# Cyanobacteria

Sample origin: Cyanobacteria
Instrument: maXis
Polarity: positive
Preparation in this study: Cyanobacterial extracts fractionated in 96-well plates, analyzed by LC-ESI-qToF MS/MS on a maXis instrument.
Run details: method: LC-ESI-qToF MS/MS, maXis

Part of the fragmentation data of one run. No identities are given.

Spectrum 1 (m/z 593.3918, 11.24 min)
[169.1027, 0.05] [177.1653, 0.05] [203.1487, 0.05] [232.1478, 0.06] [236.1832, 0.05] [254.8756, 0.06] [276.2082, 0.05] [307.2247, 0.22] [308.2289, 0.10] [317.2163, 0.08] [320.8886, 0.06] [324.8868, 0.06] [335.2640, 0.05] [361.2735, 0.05] [369.2726, 0.05] [373.2686, 0.05] [388.8562, 0.08] [441.2154, 0.19] [497.2780, 1.00] [498.2824, 0.51] [499.2750, 0.06] [508.3861, 0.05] [553.3418, 0.10] [554.3335, 0.17] [590.4334, 0.07] [591.4095, 0.08] [591.4484, 0.12] [593.3903, 0.58]

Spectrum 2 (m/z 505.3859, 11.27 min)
[104.0727, 0.22] [133.1014, 0.23] [172.1213, 0.22] [178.2057, 0.26] [204.0807, 0.23] [230.1151, 0.22] [237.0164, 0.21] [249.0917, 0.23] [256.2631, 0.44] [263.0806, 0.39] [263.1656, 0.23] [270.3184, 0.24] [284.2898, 0.31] [300.0036, 0.33] [300.7998, 0.22] [307.2230, 0.30] [347.2612, 0.22] [348.7166, 0.21] [371.1500, 0.21] [456.8504, 0.24] [463.3198, 0.21] [469.3758, 0.22] [501.6830, 0.23] [502.3563, 0.23] [503.2798, 0.22] [503.3689, 0.25] [503.3977, 0.33] [505.3878, 1.00]

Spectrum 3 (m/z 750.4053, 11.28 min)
[226.9524, 0.03] [653.3110, 0.03] [693.3513, 0.04] [694.3561, 0.03] [695.3429, 0.03] [709.3812, 1.00] [710.3841, 0.55] [711.3806, 0.58] [712.3841, 0.20] [713.3829, 0.05] [746.8408, 0.02]

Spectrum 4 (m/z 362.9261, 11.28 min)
[158.9646, 0.57] [177.0916, 0.11] [226.9513, 1.00] [228.9648, 0.08] [232.0908, 0.10] [293.1993, 0.09] [296.1237, 0.09] [297.9932, 0.09] [360.2386, 0.09] [360.2877, 0.12] [361.2361, 0.11] [361.3198, 0.13]

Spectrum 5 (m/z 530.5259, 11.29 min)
[107.0829, 0.24] [158.9651, 0.55] [167.9973, 0.34] [179.1369, 0.27] [192.1153, 0.27] [203.1038, 0.28] [209.1096, 0.27] [217.1870, 0.26] [226.9507, 1.00] [259.1069, 0.35] [271.2434, 0.24] [280.3223, 0.24] [281.7937, 0.28] [283.1786, 0.26] [305.2378, 0.33] [307.3137, 0.26] [326.8781, 0.24] [327.2272, 0.34] [330.2692, 0.37] [464.2414, 0.29] [478.7572, 0.26] [487.3964, 0.26] [488.8871, 0.28] [527.3386, 0.28] [528.4053, 0.58] [528.5475, 0.73] [528.5985, 0.29] [530.5279, 0.88]

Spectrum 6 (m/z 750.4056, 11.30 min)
[307.2288, 0.02] [654.3243, 0.02] [693.3480, 0.05] [694.3551, 0.03] [709.3799, 1.00] [709.4862, 0.03] [710.3824, 0.51] [711.3786, 0.58] [712.3823, 0.25] [713.3840, 0.04]

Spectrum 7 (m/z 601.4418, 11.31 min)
[128.0658, 0.08] [133.0665, 0.08] [158.9606, 0.08] [165.1301, 0.06] [171.1194, 0.07] [175.1180, 0.07] [223.1288, 0.07] [226.9488, 0.17] [263.1291, 0.06] [285.1838, 0.08] [289.1365, 0.07] [289.1737, 0.07] [294.9406, 0.16] [317.2017, 0.07] [323.2019, 0.07] [345.2395, 0.12] [346.2481, 0.07] [356.2780, 0.08] [362.9264, 0.16] [402.2884, 0.07] [498.8943, 0.13] [534.4007, 0.07] [535.4271, 0.07] [570.8801, 0.07] [583.4406, 0.06] [597.4261, 0.07] [599.4240, 0.13] [601.4423, 1.00]

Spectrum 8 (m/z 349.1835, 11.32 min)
[143.1264, 0.09] [148.9368, 0.07] [149.1263, 0.07] [267.2094, 0.07] [274.1938, 0.08] [291.2589, 0.08] [346.3518, 0.07] [347.1300, 0.07] [347.1782, 0.09] [347.2490, 0.17] [347.3155, 0.09] [349.1806, 1.00]

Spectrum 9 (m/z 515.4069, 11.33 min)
[193.1197, 0.56] [194.1226, 0.06] [195.1269, 0.02] [211.0299, 0.02] [226.9515, 0.02] [237.1101, 0.40] [238.1127, 0.07] [243.9394, 0.02] [401.3508, 0.01] [471.4232, 0.02] [472.4200, 0.01] [512.3743, 0.03] [512.5673, 0.02] [513.2900, 0.01] [513.4598, 0.01] [513.5082, 0.01] [515.4053, 1.00]

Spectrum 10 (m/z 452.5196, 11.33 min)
[96.0781, 0.07] [139.1342, 0.05] [161.0508, 0.05] [163.1489, 0.05] [171.0829, 0.07] [211.1224, 0.07] [216.9222, 0.05] [222.0912, 0.05] [228.2582, 0.06] [239.8397, 0.08] [260.0807, 0.05] [263.1194, 0.06] [284.1831, 0.06] [289.7899, 0.06] [335.2380, 0.05] [355.3620, 0.06] [362.9165, 0.05] [369.0771, 0.05] [371.1600, 0.07] [396.7549, 0.05] [405.3158, 0.05] [412.2005, 0.06] [412.4147, 0.05] [413.2699, 0.08] [422.2456, 0.08] [450.2710, 0.11] [450.3500, 0.04] [452.5164, 1.00]

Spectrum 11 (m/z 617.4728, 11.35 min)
[159.1271, 0.09] [219.1044, 0.09] [224.1308, 0.07] [226.9540, 0.19] [249.1664, 0.08] [275.1639, 0.07] [275.2134, 0.07] [305.3205, 0.07] [308.2242, 0.08] [325.2097, 0.07] [343.2320, 0.15] [360.2426, 0.07] [361.1965, 0.07] [361.2337, 0.26] [367.9696, 0.08] [424.2566, 0.07] [441.2305, 0.07] [451.2859, 0.07] [473.2285, 0.07] [481.3855, 0.07] [543.1787, 0.08] [585.3804, 0.07] [607.8580, 0.08] [613.8838, 0.07] [614.3395, 0.07] [614.4376, 0.15] [615.4644, 0.14] [617.4741, 1.00]

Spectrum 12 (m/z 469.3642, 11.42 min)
[226.9567, 0.03] [242.2538, 0.03] [254.0674, 0.04] [254.1332, 0.03] [265.9635, 0.04] [288.9920, 0.03] [317.3056, 0.03] [329.1416, 0.03] [336.9322, 0.03] [343.2118, 0.03] [394.4050, 0.03] [398.9675, 0.03] [404.9688, 0.03] [419.1528, 0.03] [425.3651, 0.03] [428.9973, 0.03] [452.3245, 0.03] [466.3190, 0.07] [466.4135, 0.03] [466.5337, 0.07] [466.8331, 0.03] [467.3245, 0.05] [467.3820, 0.09] [467.5229, 0.03] [467.5386, 0.04] [467.5499, 0.05] [467.7857, 0.03] [469.3661, 1.00]

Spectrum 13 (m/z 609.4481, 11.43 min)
[219.1094, 0.10] [234.1566, 0.10] [265.9820, 0.10] [268.1318, 0.10] [268.9798, 0.10] [273.1787, 0.19] [275.1591, 0.46] [275.2141, 0.11] [276.1658, 0.14] [306.2086, 0.10] [315.1934, 1.00] [316.1926, 0.29] [336.9359, 0.12] [341.1134, 0.10] [343.2183, 0.13] [344.2334, 0.16] [345.2413, 0.16] [355.0656, 0.17] [366.3268, 0.10] [374.8899, 0.12] [429.3642, 0.10] [469.3769, 0.19] [548.7417, 0.10] [563.4433, 0.15] [606.7075, 0.10] [607.3573, 0.11] [607.4378, 0.16] [609.4425, 0.19]

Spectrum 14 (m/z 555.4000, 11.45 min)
[147.0079, 0.06] [151.1094, 0.08] [158.9745, 0.07] [172.1135, 0.06] [192.1208, 0.07] [208.7846, 0.06] [213.1347, 0.07] [221.1440, 0.06] [231.1337, 0.06] [245.9075, 0.06] [279.1971, 0.08] [282.3130, 0.10] [289.1783, 0.06] [331.2466, 0.06] [464.5131, 0.06] [465.5121, 0.06] [485.3599, 0.06] [495.3686, 0.06] [497.2840, 0.06] [508.5455, 0.23] [509.5534, 0.12] [511.4256, 0.06] [551.8140, 0.06] [553.2877, 0.10] [553.3936, 0.19] [553.6191, 0.07] [553.8905, 0.13] [555.4037, 1.00]

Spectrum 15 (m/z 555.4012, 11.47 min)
[147.1230, 0.02] [219.0960, 0.04] [223.1261, 0.03] [226.9485, 0.03] [232.1443, 0.02] [246.0717, 0.03] [279.1759, 0.04] [324.2049, 0.02] [327.2324, 0.06] [333.8509, 0.03] [343.2185, 0.03] [344.2271, 0.02] [451.2904, 0.03] [467.5341, 0.03] [485.4006, 0.02] [497.2772, 0.05] [507.3804, 0.03] [508.5447, 0.15] [509.5491, 0.08] [510.5478, 0.03] [552.3613, 0.04] [552.8762, 0.02] [553.2641, 0.03] [553.3829, 0.11] [553.4243, 0.05] [553.6177, 0.03] [553.8859, 0.08] [555.4011, 1.00]

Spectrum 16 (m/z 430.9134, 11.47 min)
[93.0723, 0.11] [149.0241, 0.08] [149.0948, 0.08] [150.1097, 0.08] [151.1111, 0.10] [158.9641, 0.30] [161.0886, 0.08] [163.1167, 0.14] [165.0906, 0.50] [166.0981, 0.09] [173.1010, 0.07] [176.0858, 0.08] [176.1149, 0.08] [177.0933, 0.15] [177.1279, 0.07] [184.9035, 0.08] [191.1069, 0.08] [219.1409, 0.09] [226.9501, 1.00] [227.9517, 0.19] [252.8931, 0.07] [310.3446, 0.08] [318.0918, 0.09] [362.9295, 0.08] [382.9620, 0.08] [385.3337, 0.08] [429.3223, 0.07] [429.3706, 0.70]

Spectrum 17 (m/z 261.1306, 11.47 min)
[134.0900, 0.06] [146.0940, 0.07] [188.1408, 0.05] [189.9825, 0.08] [190.8967, 0.07] [233.1096, 0.08] [259.0195, 0.06] [259.1138, 0.06] [259.1667, 0.05] [259.2403, 0.06] [261.1297, 1.00]

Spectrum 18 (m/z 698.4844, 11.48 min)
[158.9678, 0.20] [173.1482, 0.07] [217.0804, 0.07] [226.9513, 0.19] [275.1568, 0.08] [304.0310, 0.07] [305.2021, 0.06] [307.2307, 0.15] [308.2305, 0.08] [319.1896, 0.06] [349.1945, 0.08] [351.2244, 0.08] [357.2025, 0.07] [362.9282, 0.16] [398.2307, 0.08] [430.9190, 0.26] [431.9065, 0.10] [467.3146, 0.07] [498.9063, 0.08] [562.9188, 0.08] [563.4218, 0.09] [566.8880, 0.18] [634.8713, 0.08] [692.0027, 0.07] [694.4997, 0.07] [695.4648, 0.16] [696.0294, 0.12] [698.4844, 1.00]

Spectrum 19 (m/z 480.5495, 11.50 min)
[103.9562, 0.08] [182.1313, 0.12] [185.0924, 0.09] [187.1178, 0.09] [214.2243, 0.08] [235.1279, 0.08] [254.2741, 0.08] [256.2965, 0.08] [262.7602, 0.09] [269.3010, 0.07] [276.9349, 0.09] [285.3070, 0.09] [296.2001, 0.10] [307.2171, 0.10] [342.9880, 0.07] [343.1281, 0.08] [346.8988, 0.07] [355.2639, 0.16] [356.2240, 0.08] [408.1601, 0.10] [440.3966, 0.08] [442.2949, 0.08] [469.9887, 0.08] [477.3861, 0.46] [478.2571, 0.07] [478.3903, 0.48] [478.5078, 0.09] [480.5439, 1.00]

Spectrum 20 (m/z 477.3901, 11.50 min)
[133.0889, 0.03] [146.1128, 0.03] [184.8894, 0.03] [197.0777, 0.04] [235.1034, 0.03] [270.9726, 0.03] [343.1355, 0.03] [357.2766, 0.03] [366.2136, 0.03] [394.7144, 0.03] [406.4049, 0.03] [410.1730, 0.03] [420.2302, 0.03] [420.2710, 0.04] [421.2998, 0.04] [426.3270, 0.03] [436.4128, 0.03] [440.3214, 0.03] [470.2476, 0.03] [474.1052, 0.03] [474.3245, 0.05] [474.7989, 0.04] [475.3248, 0.07] [475.3957, 0.03] [477.3886, 1.00]

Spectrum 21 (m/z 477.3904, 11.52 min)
[150.9892, 0.02] [221.1347, 0.01] [226.9616, 0.01] [258.8982, 0.02] [305.1155, 0.01] [337.9371, 0.02] [354.6540, 0.02] [420.9266, 0.01] [421.3333, 0.02] [444.3131, 0.02] [445.4255, 0.02] [458.3289, 0.02] [474.3484, 0.02] [475.2485, 0.03] [475.2919, 0.01] [475.3338, 0.01] [475.3731, 0.03] [477.3919, 1.00]

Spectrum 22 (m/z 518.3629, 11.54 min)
[106.9654, 0.06] [132.0883, 0.05] [151.1483, 0.05] [212.1078, 0.20] [214.1071, 0.06] [226.9511, 0.13] [227.9612, 0.07] [237.1080, 0.05] [271.1578, 0.05] [307.2292, 0.05] [311.9043, 0.06] [329.2450, 0.45] [330.2504, 0.18] [333.0669, 0.05] [338.3398, 0.05] [358.0392, 0.06] [385.2319, 0.05] [390.6862, 0.05] [396.8867, 0.05] [430.9158, 0.05] [441.3146, 0.05] [480.5654, 0.07] [504.3113, 0.05] [515.3688, 0.06] [515.4092, 0.08] [516.4264, 0.08] [516.5158, 0.15] [518.3642, 1.00]

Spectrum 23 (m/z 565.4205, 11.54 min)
[90.9782, 0.08] [158.9615, 0.22] [177.1284, 0.08] [193.1619, 0.08] [211.1519, 0.09] [226.9528, 0.48] [228.1475, 0.08] [240.2658, 0.08] [265.9687, 0.13] [277.1553, 0.09] [279.1927, 0.47] [280.1996, 0.12] [284.2979, 0.08] [294.9369, 0.16] [311.2333, 0.08] [335.1560, 0.11] [336.2393, 0.10] [362.9256, 0.41] [430.9130, 0.33] [485.5476, 0.09] [488.3719, 0.10] [497.2770, 0.14] [498.3089, 0.08] [498.9111, 0.08] [529.3393, 0.09] [562.3992, 0.10] [563.4064, 0.43] [565.4216, 1.00]

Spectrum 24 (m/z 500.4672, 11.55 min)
[99.9778, 0.10] [120.0819, 0.07] [162.0073, 0.06] [171.1224, 0.06] [186.8958, 0.07] [207.0967, 0.06] [213.1870, 0.08] [219.0591, 0.07] [226.9507, 1.00] [228.0964, 0.07] [248.1593, 0.07] [277.0559, 0.07] [285.1778, 0.06] [294.9350, 0.10] [307.2190, 0.11] [322.8671, 0.07] [329.7661, 0.06] [356.2639, 0.06] [362.9276, 0.14] [363.9315, 0.06] [428.3251, 0.06] [430.9086, 0.07] [495.5848, 0.06] [497.2921, 0.07] [497.5731, 0.19] [498.2457, 0.06] [498.6511, 0.07] [500.4663, 0.16]

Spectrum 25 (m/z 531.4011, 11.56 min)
[135.0829, 0.02] [137.1028, 0.02] [171.0387, 0.02] [175.1496, 0.02] [177.0909, 0.02] [226.9513, 0.11] [236.1369, 0.02] [254.1068, 0.02] [265.7992, 0.02] [279.1925, 0.04] [280.1904, 0.03] [313.3321, 0.02] [314.3616, 0.02] [317.2086, 0.02] [346.2146, 0.02] [394.9649, 0.02] [398.3631, 0.02] [432.2743, 0.03] [461.3579, 0.02] [471.3246, 0.02] [473.9596, 0.02] [475.4209, 0.02] [528.3950, 0.02] [528.5567, 0.03] [529.3765, 0.02] [529.4211, 0.02] [529.5425, 0.02] [531.3998, 1.00]

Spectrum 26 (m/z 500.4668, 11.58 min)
[158.9645, 0.28] [180.9788, 0.08] [184.8908, 0.06] [200.9530, 0.06] [211.2034, 0.06] [216.1373, 0.08] [226.9519, 1.00] [228.9615, 0.09] [252.8774, 0.07] [264.1275, 0.09] [293.1162, 0.06] [320.8718, 0.09] [320.8987, 0.08] [362.9308, 0.07] [381.1960, 0.08] [387.3367, 0.07] [388.8552, 0.11] [389.8633, 0.06] [430.9111, 0.10] [431.3319, 0.06] [434.4210, 0.08] [437.2339, 0.06] [494.5915, 0.06] [496.5536, 0.06] [497.5654, 0.06] [498.2453, 0.07] [498.4853, 0.08] [500.4615, 0.06]

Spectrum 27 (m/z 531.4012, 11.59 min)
[107.0871, 0.01] [111.1220, 0.01] [139.1455, 0.01] [143.1413, 0.01] [151.0777, 0.01] [158.9695, 0.02] [212.2121, 0.01] [221.1530, 0.01] [225.1965, 0.01] [226.9516, 0.05] [243.9670, 0.01] [249.1452, 0.01] [254.2128, 0.01] [279.1942, 0.05] [280.2025, 0.02] [304.2023, 0.01] [333.2129, 0.01] [380.3460, 0.01] [398.3637, 0.03] [432.2876, 0.01] [454.6900, 0.01] [489.7547, 0.01] [490.8079, 0.01] [522.7216, 0.01] [528.5459, 0.01] [529.3092, 0.03] [529.3760, 0.02] [531.4036, 1.00]

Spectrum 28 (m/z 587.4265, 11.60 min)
[133.1015, 0.06] [137.1321, 0.09] [139.1123, 0.06] [161.1020, 0.08] [165.0535, 0.07] [195.1173, 0.06] [233.1490, 0.08] [234.1592, 0.08] [243.9515, 0.08] [265.9660, 0.08] [277.1790, 0.07] [281.1795, 0.07] [301.2120, 0.07] [307.2305, 0.20] [311.2582, 0.08] [317.2067, 0.07] [357.2420, 0.09] [359.2208, 0.32] [370.2458, 0.07] [388.2949, 0.07] [489.3759, 0.08] [490.3627, 0.10] [498.3588, 0.07] [571.4535, 0.10] [584.4355, 0.22] [585.4528, 0.07] [585.5026, 0.09] [587.4276, 1.00]

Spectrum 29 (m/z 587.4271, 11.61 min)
[109.9712, 0.07] [157.1106, 0.07] [204.1151, 0.08] [226.9485, 0.06] [233.1463, 0.08] [241.1991, 0.07] [261.1520, 0.06] [263.1660, 0.06] [273.1779, 0.06] [307.2258, 0.19] [311.2552, 0.06] [329.2577, 0.07] [341.2066, 0.08] [351.2725, 0.07] [352.2380, 0.06] [353.2435, 0.09] [359.2202, 0.33] [360.2232, 0.12] [361.2466, 0.07] [383.2058, 0.06] [465.8729, 0.06] [545.4003, 0.06] [571.4542, 0.07] [584.3696, 0.09] [584.4258, 0.11] [585.3516, 0.09] [585.4346, 0.13] [587.4296, 1.00]

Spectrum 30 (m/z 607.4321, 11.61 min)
[129.9858, 0.10] [151.0704, 0.12] [220.1066, 0.11] [233.1232, 0.11] [273.1482, 0.11] [275.1650, 0.13] [279.1929, 0.63] [280.1992, 0.20] [282.3236, 0.20] [284.2114, 0.11] [305.1547, 0.10] [311.1323, 0.11] [349.1371, 0.11] [351.2322, 0.21] [352.2231, 0.17] [401.9672, 0.11] [448.7725, 0.10] [452.4608, 0.10] [472.9203, 0.11] [508.5428, 0.16] [540.4291, 0.10] [570.3602, 0.10] [603.4606, 0.10] [604.4094, 0.18] [604.4755, 0.13] [605.3952, 0.81] [605.4599, 0.23] [607.4315, 1.00]
